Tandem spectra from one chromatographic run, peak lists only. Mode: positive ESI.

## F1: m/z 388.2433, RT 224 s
(110.088 | 79),(125.090 | 221),(149.049 | 61),(153.092 | 48),(163.097 | 48),
(174.112 | 48),(179.144 | 1000),(180.148 | 173),(181.159 | 100),(187.171 | 51),
(207.143 | 604),(208.147 | 56),(209.160 | 708),(225.189 | 64),(226.187 | 96),
(228.157 | 57),(238.191 | 90),(242.154 | 49),(244.164 | 67),(287.184 | 73),
(292.211 | 76),(299.174 | 54),(304.211 | 825),(305.215 | 147),(316.219 | 130),
(334.227 | 77),(352.238 | 113),(370.258 | 53)

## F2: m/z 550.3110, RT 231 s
(125.093 | 82),(166.101 | 88),(179.144 | 425),(207.145 | 400),(209.160 | 517),
(225.159 | 97),(226.190 | 129),(244.172 | 100),(258.158 | 94),(304.210 | 441),
(334.226 | 215),(352.242 | 141),(354.222 | 109),(366.228 | 97),(372.252 | 119),
(390.270 | 90),(394.254 | 181),(412.271 | 149),(436.271 | 225),(454.285 | 243),
(467.328 | 101),(478.287 | 196),(496.300 | 355),(497.300 | 134),(514.312 | 1000),
(515.319 | 326),(532.323 | 211),(533.355 | 140)

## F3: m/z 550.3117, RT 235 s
(125.090 | 107),(179.144 | 292),(207.143 | 119),(209.160 | 582),(238.190 | 203),
(244.167 | 113),(292.212 | 188),(304.212 | 454),(320.197 | 99),(334.231 | 114),
(335.230 | 97),(352.243 | 104),(353.238 | 287),(355.242 | 90),(390.256 | 103),
(394.260 | 138),(412.273 | 92),(436.269 | 163),(454.283 | 139),(467.321 | 135),
(479.291 | 188),(496.299 | 386),(497.320 | 252),(514.316 | 1000),(515.318 | 179),
(516.324 | 95),(532.325 | 330),(533.330 | 130)

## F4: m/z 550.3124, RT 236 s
(125.087 | 111),(179.139 | 122),(180.149 | 120),(207.143 | 282),(209.157 | 575),
(226.187 | 93),(238.189 | 197),(304.210 | 528),(305.221 | 131),(333.227 | 94),
(334.222 | 179),(335.228 | 140),(352.234 | 87),(353.243 | 159),(358.233 | 88),
(394.251 | 214),(400.244 | 91),(412.271 | 133),(418.261 | 99),(436.269 | 376),
(467.316 | 147),(478.297 | 112),(496.303 | 538),(497.320 | 242),(514.318 | 1000),
(515.323 | 472),(532.337 | 229),(533.340 | 115)

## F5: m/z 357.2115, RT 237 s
(110.080 | 57),(127.104 | 60),(130.109 | 50),(143.101 | 124),(144.088 | 52),
(147.076 | 52),(148.079 | 56),(155.103 | 172),(156.102 | 65),(164.109 | 98),
(171.102 | 291),(175.145 | 53),(184.130 | 51),(187.135 | 1000),(188.133 | 60),
(195.111 | 68),(209.122 | 85),(225.161 | 55),(227.144 | 83),(240.160 | 90),
(244.169 | 412),(245.172 | 63),(270.168 | 51),(286.187 | 56),(297.189 | 54),
(311.160 | 72),(330.207 | 58),(338.256 | 64)

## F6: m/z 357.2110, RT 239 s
(110.087 | 78),(127.105 | 189),(129.094 | 64),(136.101 | 69),(143.082 | 99),
(143.103 | 352),(149.083 | 75),(150.114 | 60),(155.104 | 435),(156.111 | 62),
(164.104 | 152),(171.104 | 213),(172.102 | 73),(179.146 | 74),(181.126 | 93),
(187.135 | 1000),(191.150 | 103),(204.127 | 64),(225.158 | 93),(243.168 | 63),
(244.165 | 594),(256.155 | 70),(257.154 | 90),(260.167 | 90),(268.181 | 68),
(274.193 | 64),(286.191 | 81),(305.703 | 61)

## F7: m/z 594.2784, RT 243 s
(150.080 | 151),(162.081 | 143),(179.110 | 157),(180.092 | 239),(189.114 | 1000),
(190.117 | 96),(198.108 | 104),(207.105 | 79),(209.125 | 143),(219.108 | 92),
(237.121 | 99),(251.106 | 219),(252.106 | 128),(260.165 | 202),(278.161 | 151),
(299.131 | 134),(317.148 | 131),(322.144 | 138),(327.164 | 75),(352.171 | 133),
(370.179 | 137),(388.195 | 108),(496.278 | 85),(510.266 | 106),(540.274 | 194),
(574.322 | 73),(578.342 | 73),(591.326 | 128)

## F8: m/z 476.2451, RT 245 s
(96.096 | 72),(102.069 | 67),(110.087 | 105),(124.090 | 74),(127.103 | 144),
(133.085 | 85),(134.072 | 90),(147.076 | 111),(175.142 | 85),(181.089 | 126),
(187.134 | 1000),(188.145 | 76),(194.128 | 88),(215.130 | 200),(226.120 | 144),
(227.104 | 217),(228.104 | 145),(244.129 | 254),(245.150 | 69),(255.167 | 99),
(258.193 | 90),(276.150 | 79),(308.158 | 70),(316.197 | 73),(344.950 | 88),
(379.216 | 147),(430.771 | 75),(442.232 | 85)

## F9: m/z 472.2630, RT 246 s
(112.107 | 228),(115.101 | 400),(129.085 | 398),(136.095 | 221),(148.085 | 435),
(162.126 | 183),(169.131 | 248),(170.071 | 336),(173.118 | 199),(187.101 | 282),
(195.174 | 231),(205.114 | 366),(209.126 | 374),(209.158 | 446),(244.134 | 358),
(244.156 | 240),(245.147 | 226),(251.144 | 307),(268.184 | 1000),(269.188 | 315),
(291.174 | 210),(302.185 | 207),(343.227 | 828),(344.212 | 396),(354.212 | 189),
(388.248 | 554),(395.902 | 194),(419.265 | 189)

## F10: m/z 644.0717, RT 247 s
(192.132 | 29),(223.147 | 27),(249.907 | 118),(250.922 | 34),(267.926 | 120),
(270.933 | 48),(272.930 | 29),(285.937 | 289),(286.945 | 37),(293.108 | 36),
(322.697 | 38),(347.904 | 541),(348.904 | 42),(349.911 | 48),(350.912 | 72),
(352.209 | 28),(352.701 | 27),(365.918 | 1000),(366.916 | 60),(368.928 | 59),
(370.921 | 32),(400.251 | 31),(424.290 | 34),(445.891 | 261),(452.767 | 37),
(485.975 | 28),(492.953 | 46),(563.822 | 27)

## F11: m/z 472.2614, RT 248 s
(111.064 | 152),(112.102 | 156),(170.073 | 153),(181.127 | 246),(187.099 | 175),
(187.133 | 217),(188.095 | 144),(205.114 | 273),(206.126 | 233),(209.124 | 798),
(225.131 | 194),(227.101 | 161),(227.155 | 160),(240.180 | 276),(245.154 | 193),
(251.149 | 216),(268.183 | 392),(269.150 | 175),(269.184 | 149),(270.175 | 151),
(283.187 | 138),(286.188 | 148),(291.179 | 222),(308.194 | 165),(343.228 | 1000),
(344.215 | 137),(355.257 | 175),(388.246 | 320)

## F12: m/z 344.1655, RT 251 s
(96.021 | 98),(97.038 | 75),(105.047 | 85),(107.066 | 79),(113.050 | 1000),
(123.059 | 177),(136.095 | 156),(143.071 | 87),(147.067 | 191),(148.100 | 201),
(160.096 | 111),(161.086 | 83),(165.078 | 317),(169.089 | 69),(181.093 | 70),
(182.107 | 113),(194.110 | 91),(197.160 | 68),(202.109 | 68),(214.122 | 90),
(214.146 | 96),(232.185 | 136),(245.148 | 156),(278.159 | 76),(280.159 | 480),
(281.169 | 115),(308.161 | 266),(326.171 | 286)

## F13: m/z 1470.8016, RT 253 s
(98.999 | 107),(196.991 | 992),(198.995 | 45),(279.084 | 99),(294.982 | 924),
(376.912 | 30),(392.799 | 34),(392.977 | 823),(410.022 | 30),(441.101 | 49),
(447.225 | 31),(459.730 | 35),(490.902 | 43),(490.964 | 1000),(493.008 | 34),
(586.163 | 31),(588.956 | 676),(590.971 | 102),(685.324 | 32),(686.952 | 426),
(781.348 | 34),(782.159 | 39),(784.935 | 299),(882.922 | 81),(980.930 | 55),
(1078.892 | 69),(1176.921 | 44),(1274.864 | 31)

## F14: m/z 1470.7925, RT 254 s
(116.027 | 24),(196.990 | 614),(279.077 | 29),(287.153 | 25),(294.982 | 801),
(296.988 | 53),(392.973 | 1000),(393.036 | 35),(394.983 | 63),(396.225 | 24),
(464.001 | 25),(490.967 | 852),(492.976 | 40),(588.960 | 647),(590.947 | 27),
(682.394 | 26),(686.942 | 344),(774.094 | 25),(784.935 | 269),(785.054 | 25),
(882.940 | 132),(884.301 | 23),(915.148 | 25),(980.912 | 45),(1078.910 | 54),
(1176.890 | 28),(1176.943 | 30),(1274.900 | 31)

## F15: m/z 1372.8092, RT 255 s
(98.998 | 44),(196.991 | 813),(197.993 | 46),(198.993 | 28),(245.119 | 32),
(294.981 | 727),(295.990 | 54),(296.984 | 38),(320.228 | 29),(343.104 | 51),
(392.974 | 1000),(394.975 | 65),(478.193 | 32),(487.271 | 29),(490.968 | 854),
(491.052 | 38),(492.981 | 43),(588.964 | 427),(682.409 | 26),(686.951 | 182),
(688.956 | 26),(784.948 | 34),(786.954 | 44),(814.779 | 26),(829.705 | 27),
(882.931 | 36),(950.494 | 27),(980.927 | 36)

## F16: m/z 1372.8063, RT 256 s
(196.990 | 409),(214.020 | 26),(294.982 | 826),(295.994 | 28),(301.178 | 35),
(370.247 | 31),(391.701 | 23),(392.975 | 1000),(394.989 | 76),(441.091 | 36),
(464.013 | 28),(477.286 | 33),(490.966 | 688),(491.980 | 24),(492.961 | 46),
(588.195 | 23),(588.959 | 479),(686.950 | 166),(688.943 | 34),(690.925 | 25),
(735.069 | 23),(782.755 | 29),(784.943 | 107),(787.045 | 26),(831.618 | 23),
(882.927 | 63),(980.929 | 32),(1078.931 | 41)

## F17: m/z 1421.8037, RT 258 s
(99.000 | 188),(113.050 | 41),(117.013 | 39),(196.990 | 1000),(245.113 | 143),
(261.069 | 40),(294.984 | 770),(296.991 | 43),(343.121 | 68),(388.264 | 44),
(392.974 | 397),(441.085 | 51),(445.890 | 47),(467.006 | 33),(472.307 | 43),
(490.964 | 736),(528.899 | 37),(539.090 | 81),(588.960 | 437),(590.962 | 41),
(636.106 | 34),(637.077 | 56),(686.949 | 318),(784.934 | 147),(882.956 | 132),
(884.968 | 40),(980.927 | 49),(1078.912 | 108)

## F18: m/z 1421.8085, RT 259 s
(98.998 | 89),(196.990 | 878),(245.118 | 87),(279.091 | 49),(294.984 | 1000),
(297.000 | 96),(343.109 | 102),(392.975 | 786),(394.981 | 62),(400.200 | 48),
(414.263 | 62),(441.096 | 187),(490.969 | 764),(492.969 | 62),(539.077 | 85),
(588.958 | 651),(637.061 | 44),(641.871 | 60),(686.888 | 82),(686.947 | 347),
(688.937 | 66),(784.939 | 236),(786.916 | 44),(882.941 | 102),(980.919 | 90),
(1078.919 | 126),(1180.925 | 45),(1274.904 | 55)

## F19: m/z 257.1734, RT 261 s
(96.057 | 68),(98.998 | 146),(100.090 | 253),(103.092 | 58),(110.953 | 68),
(115.096 | 68),(128.090 | 1000),(129.088 | 51),(140.095 | 63),(142.106 | 134),
(147.060 | 62),(149.091 | 77),(156.087 | 98),(167.104 | 81),(184.104 | 57),
(195.103 | 104),(203.942 | 65),(211.169 | 129),(213.121 | 104),(222.940 | 54),
(238.963 | 65)

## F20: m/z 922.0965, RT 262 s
(234.951 | 81),(292.009 | 64),(326.205 | 85),(331.216 | 71),(332.285 | 61),
(332.933 | 334),(336.246 | 67),(338.925 | 85),(350.947 | 726),(368.965 | 148),
(373.746 | 64),(377.229 | 105),(386.132 | 64),(416.931 | 80),(430.926 | 1000),
(432.935 | 139),(433.677 | 66),(434.308 | 82),(436.714 | 64),(445.898 | 73),
(448.943 | 163),(452.272 | 131),(456.260 | 64),(479.341 | 63),(515.400 | 91),
(531.227 | 65),(566.393 | 61),(681.920 | 62)

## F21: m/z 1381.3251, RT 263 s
(98.995 | 106),(116.027 | 63),(196.992 | 1000),(294.981 | 531),(304.205 | 73),
(316.977 | 55),(318.207 | 49),(377.087 | 49),(392.973 | 219),(405.225 | 51),
(414.262 | 57),(414.953 | 50),(443.884 | 56),(490.958 | 229),(492.962 | 75),
(493.004 | 60),(507.979 | 51),(512.954 | 61),(588.965 | 240),(605.993 | 98),
(610.951 | 105),(686.966 | 71),(703.977 | 69),(784.936 | 82),(792.821 | 86),
(794.787 | 56),(962.019 | 55),(997.970 | 70)

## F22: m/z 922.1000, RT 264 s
(99.004 | 66),(196.993 | 143),(280.714 | 76),(288.715 | 62),(330.733 | 73),
(332.932 | 219),(334.213 | 63),(337.243 | 94),(350.947 | 376),(354.936 | 109),
(375.242 | 70),(384.702 | 86),(414.967 | 60),(430.925 | 1000),(432.928 | 64),
(438.774 | 92),(474.295 | 76),(528.351 | 91),(528.927 | 57),(529.330 | 97),
(559.339 | 74),(562.366 | 57),(572.368 | 78),(579.367 | 59),(678.082 | 65),
(703.783 | 58),(723.389 | 77),(798.530 | 58)

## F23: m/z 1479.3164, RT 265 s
(98.993 | 90),(196.991 | 1000),(294.982 | 989),(312.017 | 135),(383.188 | 83),
(392.975 | 667),(409.996 | 124),(414.944 | 71),(490.961 | 201),(508.004 | 74),
(588.962 | 170),(599.319 | 85),(605.975 | 86),(610.929 | 98),(626.689 | 97),
(686.958 | 246),(694.914 | 79),(703.966 | 141),(708.935 | 132),(784.936 | 99),
(801.959 | 131),(801.989 | 172),(802.035 | 78),(806.894 | 89),(882.921 | 86),
(899.953 | 102),(904.901 | 88),(1193.934 | 73)

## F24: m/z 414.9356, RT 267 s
(120.984 | 1000),(122.987 | 56),(139.001 | 113),(142.070 | 27),(147.099 | 54),
(149.085 | 60),(154.122 | 28),(162.100 | 28),(207.161 | 34),(216.173 | 32),
(218.976 | 202),(236.975 | 56),(240.178 | 40),(254.997 | 45),(256.969 | 26),
(268.188 | 26),(271.212 | 27),(272.227 | 26),(286.193 | 57),(293.867 | 36),
(302.194 | 26),(314.229 | 29),(318.216 | 28),(318.946 | 36),(320.220 | 25),
(336.960 | 170),(343.225 | 60),(371.280 | 26)

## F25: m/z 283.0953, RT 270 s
(99.072 | 83),(111.107 | 270),(112.107 | 42),(114.069 | 74),(122.089 | 47),
(136.070 | 64),(139.107 | 393),(140.110 | 72),(141.014 | 98),(152.092 | 61),
(157.120 | 68),(167.101 | 91),(185.118 | 1000),(186.115 | 44),(187.122 | 65),
(187.167 | 40),(188.107 | 89),(195.120 | 46),(218.145 | 39),(231.905 | 39),
(267.907 | 41),(267.925 | 87)

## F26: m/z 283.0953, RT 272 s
(111.033 | 43),(111.108 | 116),(139.106 | 374),(148.080 | 26),(153.119 | 46),
(157.122 | 60),(158.116 | 35),(159.137 | 28),(167.109 | 36),(167.137 | 38),
(185.120 | 1000),(186.125 | 39),(212.119 | 34),(228.176 | 29),(245.925 | 34),
(249.949 | 31),(267.925 | 46)

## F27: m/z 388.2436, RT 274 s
(112.096 | 100),(125.089 | 230),(134.064 | 81),(154.098 | 79),(156.101 | 77),
(164.096 | 75),(175.126 | 77),(179.144 | 676),(180.146 | 108),(185.136 | 79),
(194.149 | 123),(207.147 | 714),(209.159 | 545),(226.188 | 89),(238.186 | 192),
(244.133 | 72),(259.168 | 83),(275.181 | 208),(292.208 | 98),(298.725 | 82),
(304.165 | 95),(304.209 | 1000),(305.206 | 242),(316.208 | 77),(334.232 | 140),
(352.241 | 104),(366.400 | 80),(371.262 | 119)

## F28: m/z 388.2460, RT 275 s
(95.064 | 66),(125.087 | 159),(149.044 | 78),(157.035 | 63),(165.144 | 58),
(179.144 | 1000),(180.149 | 222),(181.154 | 110),(187.133 | 71),(207.144 | 513),
(208.144 | 143),(209.159 | 913),(210.169 | 57),(219.031 | 49),(226.190 | 104),
(238.189 | 184),(249.171 | 82),(273.166 | 63),(300.107 | 61),(304.210 | 849),
(305.214 | 233),(316.205 | 57),(334.227 | 104),(348.175 | 52),(352.237 | 172),
(370.248 | 112),(371.270 | 57),(380.268 | 62)

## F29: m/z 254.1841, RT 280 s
(98.075 | 204),(108.064 | 39),(125.088 | 367),(127.060 | 53),(136.952 | 39),
(137.105 | 42),(138.110 | 55),(141.126 | 47),(154.105 | 42),(155.143 | 86),
(162.115 | 83),(166.161 | 234),(167.145 | 460),(168.149 | 101),(176.128 | 42),
(176.988 | 61),(182.127 | 77),(192.139 | 44),(194.157 | 600),(195.142 | 1000),
(196.144 | 176),(218.967 | 40),(220.961 | 46),(231.171 | 40)

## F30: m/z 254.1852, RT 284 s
(98.076 | 86),(122.113 | 47),(125.090 | 177),(154.095 | 20),(166.159 | 92),
(167.142 | 578),(168.145 | 44),(194.157 | 331),(195.142 | 1000),(196.145 | 129),
(220.143 | 34),(237.169 | 33)

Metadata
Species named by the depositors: Colostethus panamansis
Mass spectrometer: maXis
Study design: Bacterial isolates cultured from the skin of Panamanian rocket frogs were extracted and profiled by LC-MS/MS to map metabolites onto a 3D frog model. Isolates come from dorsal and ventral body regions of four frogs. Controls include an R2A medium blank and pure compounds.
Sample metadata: setting: dorsal skin; medium: R2A broth; extract: ethyl acetate
Data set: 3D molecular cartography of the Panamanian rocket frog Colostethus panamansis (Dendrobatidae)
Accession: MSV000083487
